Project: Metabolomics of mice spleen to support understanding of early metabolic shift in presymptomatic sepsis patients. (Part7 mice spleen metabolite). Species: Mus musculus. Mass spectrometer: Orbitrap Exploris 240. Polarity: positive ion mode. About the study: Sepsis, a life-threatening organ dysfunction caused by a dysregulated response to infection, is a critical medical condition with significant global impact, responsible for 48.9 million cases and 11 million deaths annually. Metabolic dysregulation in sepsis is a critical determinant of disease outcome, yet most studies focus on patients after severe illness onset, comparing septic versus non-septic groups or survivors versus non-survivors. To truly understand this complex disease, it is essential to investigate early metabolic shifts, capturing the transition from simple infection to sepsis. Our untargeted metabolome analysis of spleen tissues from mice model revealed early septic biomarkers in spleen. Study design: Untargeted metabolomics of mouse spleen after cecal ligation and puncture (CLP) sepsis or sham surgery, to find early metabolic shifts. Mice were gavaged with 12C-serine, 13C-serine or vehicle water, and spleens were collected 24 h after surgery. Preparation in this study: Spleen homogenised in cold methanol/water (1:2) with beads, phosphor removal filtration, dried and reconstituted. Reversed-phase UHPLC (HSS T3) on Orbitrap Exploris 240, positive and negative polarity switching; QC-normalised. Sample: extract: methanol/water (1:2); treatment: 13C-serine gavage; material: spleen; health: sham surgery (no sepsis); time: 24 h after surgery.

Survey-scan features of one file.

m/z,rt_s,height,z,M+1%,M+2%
74.096,114,2.9e5,-,-,-
214.640,114,1.2e6,2,19,-
417.198,114,9.0e5,1,20,-
285.119,114,5.3e5,1,10,-
369.250,114,4.0e5,1,20,-
208.128,114,3.9e5,-,-,-
305.043,114,3.9e5,-,-,-
132.958,114,3.2e5,-,-,-
366.261,114,2.7e5,2,42,-
569.346,115,3.4e5,2,52,-
281.678,115,3.1e5,-,-,-
84.044,116,1.4e6,1,3,-
284.135,116,1.1e6,1,13,-
145.050,116,8.0e5,-,-,-
173.092,117,2.1e6,1,7,2
251.671,117,3.1e5,-,-,-
217.082,118,7.2e5,1,10,-
375.199,118,3.9e5,-,-,-
276.166,118,1.7e6,1,11,4
203.103,118,7.6e5,1,9,-
217.068,119,1.6e6,1,9,-
212.113,119,8.6e5,1,8,-
260.172,119,6.4e5,1,12,-
205.082,119,6.1e5,-,-,-
223.148,119,4.7e5,2,19,-
85.028,119,3.8e5,-,-,-
163.060,119,3.7e5,-,-,-
187.071,119,3.0e5,-,-,-
272.172,120,2.3e6,1,11,-
202.634,120,3.6e5,2,18,-
205.101,120,1.1e6,1,9,-
235.092,120,4.9e5,1,12,-
360.224,120,3.4e5,1,16,-
69.045,120,3.2e5,1,5,-
219.080,120,3.1e5,-,-,-
89.964,121,5.4e5,-,-,-
256.090,121,5.0e5,1,9,-
317.218,121,3.4e5,1,13,-
145.061,121,3.4e5,-,-,-
388.231,122,4.8e5,1,16,-
84.044,124,1.7e6,1,5,-
102.055,124,9.4e5,1,4,-
320.201,124,5.0e5,2,31,-
251.070,124,4.8e5,1,10,-
262.176,124,4.3e5,1,13,-
318.177,124,3.4e5,1,12,-
262.103,125,3.1e5,1,10,-
303.178,125,2.7e5,-,-,-
391.182,126,5.8e5,1,17,-
190.964,126,5.6e5,1,6,6
319.198,126,2.7e5,-,-,-
469.215,126,5.0e5,1,22,-
347.229,127,4.0e5,1,17,-
417.246,127,2.9e5,1,19,-
264.101,128,1.3e6,1,8,-
361.219,128,2.9e5,1,14,-
69.045,128,3.2e5,-,-,-
101.060,129,1.7e6,1,6,-
147.076,130,4.7e5,1,7,-
126.091,130,4.0e5,1,8,-
230.113,130,1.5e6,-,-,-
80.049,130,6.0e5,-,-,-
348.151,130,3.8e5,1,10,-
212.103,130,3.8e5,1,10,-
73.969,131,3.1e5,-,-,-
72.081,132,6.8e5,1,5,-
201.123,133,1.0e6,1,8,-
120.065,133,3.9e5,-,-,-
241.116,133,2.9e5,1,11,-
72.081,133,5.7e5,1,6,-
101.060,133,3.8e5,-,-,-
246.156,134,2.4e6,1,10,3
112.051,135,8.9e5,1,4,-
457.169,135,4.3e5,1,21,8
308.064,135,2.7e5,1,12,-
89.964,138,5.6e5,-,-,-
158.118,138,5.4e5,1,11,-
69.045,138,3.4e5,-,-,-
73.969,138,2.7e5,-,-,-
102.055,140,5.3e5,1,4,-
353.029,140,1.0e6,1,12,15
249.983,140,7.0e5,1,8,8
461.226,140,6.8e5,1,23,5
352.021,140,4.3e5,-,-,-
555.999,140,3.3e5,2,35,-
501.072,140,3.0e5,-,-,-
278.153,141,1.2e6,1,13,4
231.116,143,7.0e5,2,24,-
89.964,144,6.3e5,-,-,-
274.187,145,2.3e6,1,12,-
237.090,145,5.4e5,1,11,5
117.959,146,1.5e6,-,-,-
69.045,146,3.5e5,1,4,-
289.187,146,2.6e6,1,13,-
73.969,146,3.4e5,-,-,-
303.177,147,1.3e6,1,10,-
260.161,147,2.6e5,-,-,-
231.097,148,5.3e5,1,14,-
145.049,148,1.4e6,1,5,-
85.028,148,1.3e6,1,4,-
205.121,148,5.0e5,-,-,-
90.055,148,4.2e5,-,-,-
308.091,149,1.9e6,1,12,9
183.074,149,3.4e5,-,-,-
360.121,149,2.9e5,-,-,-
80.049,150,5.0e5,-,-,-
242.186,150,3.6e5,-,-,-
241.129,150,3.0e5,-,-,-
227.103,152,7.2e5,1,11,-
244.129,152,6.4e5,1,11,-
226.119,152,5.5e5,1,12,-
287.117,152,4.3e5,1,13,-
276.167,153,5.9e5,1,12,-
89.964,154,5.4e5,-,-,-
117.959,155,1.4e6,-,-,-
213.085,155,6.1e5,-,-,-
120.065,156,2.8e6,1,6,-
173.092,156,1.8e6,1,9,-
200.103,157,2.6e6,1,9,2
201.087,157,2.2e6,1,9,3
84.044,158,1.0e6,1,5,-
73.969,158,3.0e5,-,-,-
240.095,158,2.9e5,1,10,-
370.172,160,7.3e5,1,17,2
117.959,162,1.5e6,-,-,-
275.135,162,7.4e5,1,11,-
360.122,163,3.3e5,1,19,9
239.642,163,3.3e5,2,25,-
304.162,163,2.6e5,1,15,-
242.186,164,3.5e5,1,14,-
235.092,168,4.4e5,1,11,-
302.213,169,2.9e5,2,34,-
248.124,172,2.2e6,1,11,2
231.098,173,4.3e5,1,11,-
230.113,173,4.2e5,-,-,-
89.964,175,7.4e5,-,-,-
117.959,175,1.5e6,-,-,-
324.167,175,1.1e6,1,16,-
310.176,177,1.2e6,1,16,2
215.648,178,8.4e5,2,18,-
265.085,178,3.4e5,1,11,5
216.637,179,2.8e5,2,20,-
262.176,181,1.5e6,1,12,1
262.140,181,1.5e6,1,12,4
187.108,181,5.6e5,1,9,-
319.140,182,8.5e5,1,17,2
280.182,183,2.8e5,2,28,-
72.081,184,2.1e6,1,6,-
73.969,185,3.3e5,-,-,-
211.105,185,2.9e5,1,8,-
276.119,186,3.1e5,1,8,-
72.081,187,2.4e6,-,-,-
349.208,187,1.5e6,1,18,3
204.087,187,6.3e5,1,9,-
173.092,188,4.4e5,1,8,-
212.113,191,6.2e5,1,9,-
163.060,191,4.0e5,1,8,-
217.068,191,3.3e5,1,10,-
275.135,191,6.1e5,1,11,-
290.171,194,1.7e6,1,13,2
117.959,197,1.6e6,-,-,-
73.969,197,3.0e5,-,-,-
221.113,197,1.2e6,-,-,-
203.103,197,5.8e5,1,10,-
80.049,197,5.6e5,-,-,-
74.060,197,3.7e5,-,-,-
173.092,198,3.5e5,1,9,-
330.693,198,2.9e5,2,35,-
278.117,201,8.8e5,1,11,5
89.964,201,5.6e5,-,-,-
549.100,201,3.7e5,1,21,49
73.969,201,3.7e5,-,-,-
251.106,202,7.2e5,1,11,5
80.049,202,6.0e5,-,-,-
266.075,202,5.7e5,1,13,-
441.111,207,3.7e5,1,20,7
246.145,210,1.6e6,1,11,1
89.964,210,6.8e5,-,-,-
240.095,210,3.8e5,1,9,-
129.066,210,3.4e5,1,5,-
218.114,210,2.7e5,1,8,-
304.161,210,2.1e6,1,11,1
201.087,212,6.6e5,1,10,2
205.118,213,1.2e6,1,11,1
152.057,213,4.8e5,1,8,-
72.081,214,1.5e6,1,4,-
80.049,214,5.6e5,-,-,-
221.113,217,2.3e6,1,5,-
203.103,217,4.2e5,1,10,-
117.959,220,1.6e6,-,-,-
89.964,221,7.4e5,-,-,-
264.873,221,2.9e5,-,-,-
248.124,221,5.3e5,1,9,-
136.062,221,5.2e5,1,7,-
135.969,221,3.7e5,-,-,-
317.193,222,4.0e5,1,13,-
117.959,224,1.5e6,-,-,-
80.049,224,5.4e5,-,-,-
186.058,225,2.6e5,1,9,8
274.632,226,3.7e5,2,54,-
